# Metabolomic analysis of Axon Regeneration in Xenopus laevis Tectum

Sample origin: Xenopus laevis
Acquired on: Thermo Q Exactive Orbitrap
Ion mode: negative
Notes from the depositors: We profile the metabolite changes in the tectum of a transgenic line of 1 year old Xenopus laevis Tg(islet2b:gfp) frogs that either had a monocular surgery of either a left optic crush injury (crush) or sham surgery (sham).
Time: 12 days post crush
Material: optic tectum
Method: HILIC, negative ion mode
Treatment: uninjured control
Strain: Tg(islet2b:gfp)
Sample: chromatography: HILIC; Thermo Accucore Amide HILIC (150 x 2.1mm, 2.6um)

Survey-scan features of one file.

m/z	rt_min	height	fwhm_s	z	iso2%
199.8045	4.90	2.2e7	14	1	-
205.8393	4.90	2.3e6	13	-	-
193.8151	4.90	2.2e6	6	-	-
198.8080	4.90	1.0e6	23	-	-
84.0078	4.90	4.5e5	9	-	-
91.0024	4.91	5.3e8	5	1	1
134.8936	4.91	1.6e6	5	-	-
184.0740	4.91	9.6e5	5	-	-
135.0748	4.91	6.4e5	26	-	-
174.9554	4.91	4.7e5	28	-	-
197.8075	4.95	4.5e7	24	-	-
195.8104	4.95	3.5e7	24	1	1
199.8045	4.95	1.9e7	10	-	-
208.0644	4.95	4.6e6	13	1	30
201.8016	4.95	4.6e6	23	1	-
194.1029	4.95	4.3e6	12	1	1
207.8364	4.95	2.2e6	18	-	-
193.8151	4.95	2.0e6	9	-	-
174.0451	4.95	5.3e5	14	-	-
221.8522	4.95	3.9e5	6	-	-
91.0024	4.97	4.8e8	6	1	-
144.9225	4.98	1.9e6	7	-	-
91.0024	5.02	4.9e8	4	1	-
135.8938	5.02	4.2e5	6	-	-
153.8677	5.04	1.6e6	12	-	-
155.8648	5.04	9.3e5	12	-	-
158.9903	5.04	4.9e5	9	-	-
134.8937	5.05	4.0e6	9	-	-
144.9226	5.05	2.8e6	6	-	-
136.8907	5.05	1.2e6	8	-	-
115.9196	5.05	9.7e5	10	-	-
116.9274	5.05	9.3e5	15	-	-
179.8917	5.05	6.7e5	10	-	-
84.0078	5.05	5.5e5	15	-	-
132.9225	5.05	3.8e5	8	-	-
91.0255	5.07	3.9e5	8	-	-
91.0024	5.11	5.0e8	7	-	-
107.9927	5.11	5.0e5	5	-	-
235.9260	5.12	6.0e5	5	-	-
162.8385	5.16	1.3e6	7	-	-
134.8638	5.16	5.2e5	6	-	-
91.0024	5.18	4.4e8	6	-	-
93.0068	5.18	4.1e6	9	-	-
194.1029	5.18	2.2e6	7	-	-
218.0932	5.19	6.5e6	6	1	-
205.8393	5.19	5.2e6	4	1	97
209.8334	5.19	1.6e6	4	-	-
189.9310	5.19	1.4e6	3	1	26
158.9902	5.19	1.2e6	16	-	-
170.8701	5.19	8.8e5	4	-	-
215.8682	5.19	6.3e5	4	-	-
219.8551	5.19	5.3e5	4	-	-
221.8522	5.19	5.1e5	4	-	-
217.8653	5.19	4.7e5	4	-	-
249.9419	5.19	3.9e5	5	-	-
91.0024	5.23	4.2e8	10	-	-
172.0873	5.23	6.0e7	7	1	-
132.8668	5.23	2.2e7	5	-	-
112.9845	5.23	2.0e7	12	-	-
162.8383	5.23	1.4e7	5	-	-
190.9279	5.23	1.3e7	5	1	5
134.8639	5.23	1.2e7	6	-	-
136.8621	5.23	5.8e6	5	-	-
164.8354	5.23	4.6e6	6	-	-
286.0812	5.23	3.2e6	6	1	-
146.9377	5.23	2.5e6	5	1	-
189.9310	5.23	2.5e6	3	1	14
187.8605	5.23	2.2e6	4	-	-
136.8610	5.23	1.9e6	6	-	-
186.1031	5.23	1.4e6	5	1	-
214.1347	5.23	1.3e6	6	1	-
189.8575	5.23	1.3e6	4	-	-
200.1189	5.23	1.3e6	6	-	-
180.8990	5.23	1.0e6	5	-	-
138.8592	5.23	9.3e5	6	-	-
172.8672	5.23	8.3e5	5	-	-
204.9437	5.23	7.9e5	5	-	-
188.9326	5.23	7.8e5	4	-	-
173.0844	5.23	6.2e5	6	-	-
123.9010	5.23	5.5e5	4	-	-
235.0836	5.23	5.4e5	6	-	-
68.9944	5.23	4.1e5	5	-	-
145.9408	5.23	4.0e5	6	-	-
80.9736	5.30	8.7e6	13	-	-
82.9707	5.30	3.0e6	16	-	-
91.0115	5.32	6.0e5	12	-	-
158.8459	5.33	9.2e5	4	-	-
138.8591	5.33	8.9e5	4	-	-
172.0873	5.35	4.8e7	4	1	-
160.8412	5.35	1.7e7	5	1	94
190.9279	5.35	1.5e7	4	1	4
134.8639	5.35	1.1e7	4	-	-
134.8650	5.35	6.8e6	4	-	-
164.8353	5.35	5.0e6	5	1	11
218.0932	5.35	5.0e6	4	1	-
146.9377	5.35	3.0e6	4	1	-
189.9310	5.35	2.7e6	4	-	-
286.0812	5.35	2.5e6	4	1	-
208.0643	5.35	2.2e6	5	1	33
187.8604	5.35	1.9e6	4	-	-
205.8393	5.35	1.8e6	4	-	-
207.8363	5.35	1.8e6	4	-	-
194.1029	5.35	1.7e6	7	1	-
170.8701	5.35	1.4e6	4	-	-
214.1346	5.35	1.3e6	3	1	-
189.8575	5.35	1.2e6	4	-	-
180.8990	5.35	1.2e6	4	-	-
235.9260	5.35	1.2e6	5	-	-
200.1188	5.35	1.1e6	3	1	-
186.1031	5.35	9.6e5	5	1	-
188.9326	5.35	8.4e5	3	-	-
172.8672	5.35	8.1e5	4	-	-
204.9437	5.35	7.8e5	4	-	-
209.8334	5.35	6.0e5	4	-	-
84.0078	5.35	5.5e5	5	-	-
145.9408	5.35	5.2e5	4	-	-
173.0844	5.35	5.2e5	4	-	-
113.9878	5.35	4.2e5	5	-	-
235.0836	5.35	4.0e5	4	-	-
91.0024	5.37	4.9e8	8	-	-
199.8045	5.37	6.4e6	5	-	-
105.0181	5.37	2.7e6	8	-	-
135.0748	5.37	6.5e5	15	-	-
80.9736	5.39	7.8e6	15	-	-
91.0024	5.40	4.5e8	5	1	-
201.8016	5.42	2.2e6	8	-	-
193.8151	5.42	1.0e6	8	-	-
174.9554	5.42	4.6e5	9	-	-
197.8074	5.44	2.2e7	8	1	-
195.8104	5.44	1.7e7	8	1	-
257.8193	5.44	1.3e6	9	-	-
91.0109	5.44	4.4e5	4	-	-
259.8164	5.44	4.0e5	9	-	-
91.0024	5.47	3.0e8	4	1	-
91.0024	5.51	4.4e8	12	-	-
134.8937	5.51	6.8e6	4	-	-
136.8907	5.51	2.2e6	4	-	-
105.0181	5.51	2.0e6	4	-	-
116.9275	5.51	1.8e6	9	-	-
132.9225	5.51	9.2e5	9	-	-
189.9205	5.51	4.8e5	4	-	-
99.9246	5.51	4.5e5	3	-	-
130.9566	5.51	4.2e5	4	-	-
144.9226	5.53	6.5e6	9	1	3
115.9196	5.53	2.4e6	5	-	-
145.9227	5.53	6.9e5	9	-	-
118.9297	5.53	6.4e5	15	-	-
214.1348	5.53	4.0e5	14	-	-
128.9586	5.60	6.3e6	9	1	7
115.9197	5.60	1.8e6	4	-	-
136.8909	5.60	4.6e5	8	-	-
112.9845	5.61	4.9e6	4	-	-
225.0615	5.61	7.3e5	8	1	-
91.0024	5.63	2.2e8	6	-	-
89.0233	5.63	6.3e5	21	1	26
137.0082	5.63	3.9e5	3	-	-
134.8938	5.65	4.5e5	5	-	-
128.9586	5.66	5.3e6	6	-	-
112.9845	5.66	4.6e6	9	-	-
115.9197	5.66	1.6e6	3	-	-
243.9682	5.66	8.2e5	20	1	2
82.9707	5.66	5.7e5	7	-	-
99.9247	5.66	5.2e5	10	-	-
91.0024	5.70	7.7e7	7	1	-
91.0025	5.75	8.1e7	4	-	-
112.9845	5.75	3.6e6	7	-	-
91.0025	5.82	3.7e7	7	1	-
91.0024	5.91	1.8e7	5	1	-
128.9586	5.91	8.5e5	9	-	-
112.9845	5.94	2.8e6	13	-	-
134.8642	5.94	5.9e5	3	-	-
134.8640	6.00	3.9e5	8	-	-
208.0644	6.01	6.1e5	10	1	33
173.0907	6.01	5.3e5	5	-	-
132.8669	6.05	2.4e6	5	-	-
134.8643	6.07	2.8e6	7	-	-
136.8621	6.07	6.9e5	7	-	-
170.8702	6.07	4.2e5	6	1	63
160.8413	6.08	1.0e6	4	1	89
132.8668	6.12	2.9e6	6	-	-
91.0024	6.12	1.8e6	4	-	-
112.9844	6.19	1.2e6	7	-	-
134.8643	6.22	4.8e6	4	-	-
172.0873	6.22	2.9e6	3	-	-
160.8413	6.22	1.8e6	4	1	98
136.8621	6.22	1.1e6	6	-	-
170.8702	6.22	6.4e5	3	-	-
164.8354	6.22	5.4e5	3	-	-
190.9280	6.22	4.4e5	5	1	3
172.8673	6.22	4.3e5	3	1	15
132.8669	6.24	4.5e6	7	-	-
91.0024	6.24	2.9e6	6	1	1
112.9845	6.24	1.6e6	14	-	-
91.0025	6.26	2.7e6	3	1	1
91.0024	6.28	3.3e6	8	1	1
172.0873	6.31	3.7e6	9	1	1
91.0025	6.31	2.9e6	4	1	-
208.0644	6.31	7.5e5	15	1	32
91.0024	6.38	2.1e6	4	-	-
91.0024	6.42	1.1e6	4	-	-
112.9845	6.54	4.4e5	6	-	-
91.0024	7.92	9.7e5	3	1	-
91.0024	8.56	4.4e5	5	1	-
160.8413	12.30	5.2e5	5	-	-
162.8383	12.30	5.0e5	5	-	-
172.0873	12.50	1.1e6	19	1	-
91.0024	12.50	5.3e5	7	1	-
91.0024	12.59	6.5e5	6	-	-
91.0025	12.84	6.0e5	4	-	-
172.0872	12.91	1.7e6	4	1	1
91.0024	12.92	9.1e5	4	1	2
91.0025	12.96	2.4e6	4	1	1
160.8413	12.96	8.0e5	4	1	96
112.9845	13.03	5.1e5	6	-	-
160.8414	13.05	2.7e6	6	-	-
197.8075	13.05	1.6e6	4	1	46
195.8105	13.05	1.2e6	4	1	1
164.8355	13.05	8.2e5	3	-	-
132.8670	13.05	4.8e5	3	-	-
160.8413	13.06	9.5e5	4	1	-
172.0874	13.12	6.7e5	4	1	-
132.8669	13.12	4.3e5	3	-	-
162.8383	13.38	5.3e5	5	-	-
91.0025	13.41	3.9e5	4	-	-
160.8413	13.45	7.8e5	7	-	-
160.8413	13.50	1.6e6	4	1	-
197.8075	13.50	1.3e6	4	1	44
195.8104	13.50	1.0e6	4	1	-
172.0873	13.50	6.3e5	4	1	-
91.0024	13.50	5.3e5	3	1	3
164.8354	13.50	4.7e5	3	1	10
160.8412	13.52	7.5e5	4	1	1
197.8075	13.78	7.6e5	15	1	47
195.8104	13.78	5.7e5	15	1	1
91.0025	13.92	4.4e5	14	-	-
160.8412	14.21	1.1e6	4	1	96
172.0873	14.21	6.1e5	13	1	-
197.8074	14.30	1.4e6	12	1	46
195.8104	14.30	1.0e6	12	1	-
160.8413	14.30	6.6e5	6	-	-
162.8383	14.35	4.7e5	5	-	-
162.8383	14.72	6.0e5	4	1	65
112.9845	14.74	5.0e5	8	1	1
197.8075	14.76	3.2e6	6	1	46
195.8104	14.76	2.5e6	6	1	1
172.0873	14.76	1.3e6	6	1	1
160.8414	14.76	1.3e6	4	-	-
208.0644	14.76	5.6e5	6	1	32
91.0025	14.77	8.1e5	3	-	-
160.8413	14.77	7.1e5	7	-	-
